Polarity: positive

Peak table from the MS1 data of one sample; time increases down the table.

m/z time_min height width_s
492.437 16.33 1.5e2 14
697.440 16.33 1.3e2 5
558.477 16.33 1.2e2 12
647.569 16.33 1.2e2 6
450.396 16.33 1.1e2 6
667.561 16.33 9.1e1 5
422.367 16.33 8.3e1 22
666.585 16.33 8.3e1 6
409.355 16.33 7.9e1 20
389.285 16.33 7.9e1 36
713.598 16.33 7.4e1 4
355.297 16.33 7.1e1 40
420.352 16.33 4.7e1 3
697.452 16.34 1.3e2 6
643.538 16.34 1.2e2 15
457.356 16.34 9.5e1 9
676.668 16.34 7.1e1 7
965.750 16.34 6.8e1 5
740.641 16.34 6.8e1 4
434.366 16.34 6.6e1 26
1009.811 16.34 5.2e1 3
556.462 16.35 1.6e2 6
621.558 16.35 1.4e2 10
725.607 16.35 7.1e1 4
394.343 16.35 7.0e1 10
472.368 16.35 6.4e1 6
353.286 16.35 6.2e1 4
368.311 16.35 5.5e1 4
478.423 16.35 1.2e2 19
443.338 16.35 1.1e2 23
539.430 16.35 1.1e2 6
471.373 16.35 9.4e1 6
554.449 16.35 8.6e1 7
726.622 16.35 7.6e1 3
402.292 16.35 5.1e1 12
753.595 16.35 5.0e1 9
412.385 16.35 4.8e1 6
369.320 16.35 4.6e1 5
759.593 16.35 3.9e1 4
557.469 16.36 1.6e2 7
625.537 16.36 1.4e2 5
504.434 16.36 1.3e2 37
657.560 16.36 1.1e2 4
525.426 16.36 1.0e2 8
964.726 16.36 8.3e1 8
681.565 16.36 8.0e1 3
427.390 16.36 7.5e1 6
217.105 16.36 7.2e1 37
413.377 16.36 5.7e1 15
291.251 16.36 4.9e1 7
392.305 16.36 4.8e1 7
481.341 16.36 4.4e1 4
568.577 16.37 1.4e2 8
588.537 16.37 1.2e2 5
436.382 16.37 1.1e2 11
462.391 16.37 9.8e1 55
448.374 16.37 9.7e1 29
483.371 16.37 8.3e1 8
652.662 16.37 6.7e1 4
741.638 16.37 5.7e1 6
1021.850 16.37 4.2e1 5
542.565 16.37 4.1e1 6
563.509 16.38 1.6e2 5
620.594 16.38 1.5e2 4
641.540 16.38 1.4e2 20
512.418 16.38 1.4e2 12
511.488 16.38 1.1e2 9
443.332 16.38 1.0e2 6
698.606 16.38 9.4e1 7
654.574 16.38 9.1e1 6
624.631 16.38 8.9e1 3
714.578 16.38 8.2e1 5
352.298 16.38 5.7e1 7
772.611 16.38 4.3e1 8
143.963 16.38 3.7e1 6
410.351 16.39 1.6e2 81
555.463 16.39 1.6e2 18
499.401 16.39 1.5e2 41
424.369 16.39 1.4e2 9
632.596 16.39 1.4e2 8
659.549 16.39 1.4e2 3
684.576 16.39 1.2e2 4
670.570 16.39 1.1e2 7
663.600 16.39 1.1e2 3
377.297 16.39 1.1e2 20
471.362 16.39 7.9e1 3
674.658 16.39 6.9e1 5
664.668 16.39 6.9e1 6
371.281 16.39 5.7e1 4
458.368 16.39 4.8e1 2
680.707 16.39 3.5e1 6
920.694 16.40 1.3e2 8
415.305 16.40 8.0e1 20
695.586 16.40 7.4e1 6
897.600 16.40 5.7e1 2
496.450 16.40 1.6e2 10
494.447 16.40 1.4e2 4
450.391 16.40 1.2e2 4
645.552 16.40 1.1e2 5
650.642 16.40 1.0e2 5
925.656 16.40 9.6e1 6
921.712 16.40 9.6e1 8
596.610 16.40 8.5e1 3
146.983 16.40 7.4e1 69
102.089 16.40 7.4e1 3
677.611 16.40 7.0e1 3
890.693 16.40 6.7e1 6
934.722 16.40 6.5e1 3
395.338 16.40 4.6e1 7
438.383 16.41 1.4e2 30
881.618 16.41 1.1e2 5
471.369 16.41 1.0e2 12
668.587 16.41 9.7e1 5
726.635 16.41 7.6e1 3
500.409 16.41 7.1e1 8
599.515 16.42 1.3e2 5
672.579 16.42 1.3e2 7
881.631 16.42 1.3e2 4
653.543 16.42 1.2e2 7
746.568 16.42 8.6e1 8
419.343 16.42 8.5e1 9
470.450 16.42 6.3e1 7
610.187 16.42 4.3e1 11
597.512 16.43 1.4e2 8
516.428 16.43 1.1e2 5
553.544 16.43 9.7e1 6
502.413 16.43 8.7e1 4
427.388 16.43 7.9e1 14
728.603 16.43 7.2e1 3
846.660 16.43 6.2e1 7
458.360 16.43 3.9e1 3
459.360 16.44 1.5e2 15
424.367 16.44 1.3e2 21
626.540 16.44 1.2e2 4
834.642 16.44 8.3e1 6
790.591 16.44 6.9e1 2
721.590 16.44 6.5e1 3
555.576 16.44 4.9e1 6
891.697 16.44 4.5e1 6
905.722 16.44 2.8e1 5
640.575 16.45 1.1e2 5
380.323 16.45 9.1e1 6
514.419 16.45 9.0e1 5
727.606 16.45 7.2e1 6
853.569 16.45 6.4e1 4
735.566 16.45 5.2e1 4
708.510 16.45 3.4e1 5
837.601 16.46 1.5e2 7
494.454 16.46 1.3e2 9
452.402 16.46 1.3e2 9
643.542 16.46 1.3e2 16
652.574 16.46 7.4e1 4
686.656 16.46 4.8e1 5
718.710 16.46 4.5e1 4
103.955 16.46 4.0e1 4
804.624 16.46 3.5e1 6
508.468 16.46 1.4e2 5
580.574 16.46 1.4e2 6
574.524 16.46 1.1e2 5
397.342 16.46 7.2e1 11
835.654 16.46 5.5e1 4
313.237 16.46 5.0e1 8
444.346 16.46 4.7e1 3
981.805 16.46 3.6e1 6
538.519 16.47 1.5e2 10
541.447 16.47 1.4e2 7
534.484 16.47 1.4e2 14
546.479 16.47 1.3e2 9
540.536 16.47 1.1e2 11
659.537 16.47 1.1e2 5
598.492 16.47 1.1e2 4
525.509 16.47 1.0e2 10
273.166 16.47 8.3e1 16
725.615 16.47 7.6e1 5
740.635 16.47 6.4e1 7
426.399 16.47 5.7e1 4
338.336 16.47 3.8e1 4
1005.850 16.47 3.7e1 4
547.488 16.48 1.6e2 5
542.441 16.48 1.6e2 12
611.518 16.48 1.2e2 5
667.557 16.48 9.0e1 10
354.285 16.48 5.9e1 4
803.617 16.48 4.7e1 3
417.325 16.48 4.4e1 6
793.575 16.49 1.7e2 7
435.366 16.49 1.4e2 41
424.370 16.49 1.3e2 8
516.440 16.49 8.5e1 5
802.625 16.49 8.2e1 8
809.553 16.49 7.2e1 7
678.686 16.49 6.5e1 5
550.524 16.50 1.6e2 5
542.432 16.50 1.5e2 6
520.470 16.50 1.5e2 6
746.579 16.50 1.4e2 7
518.456 16.50 1.2e2 10
641.523 16.50 1.1e2 5
457.348 16.50 8.3e1 5
802.640 16.50 7.1e1 11
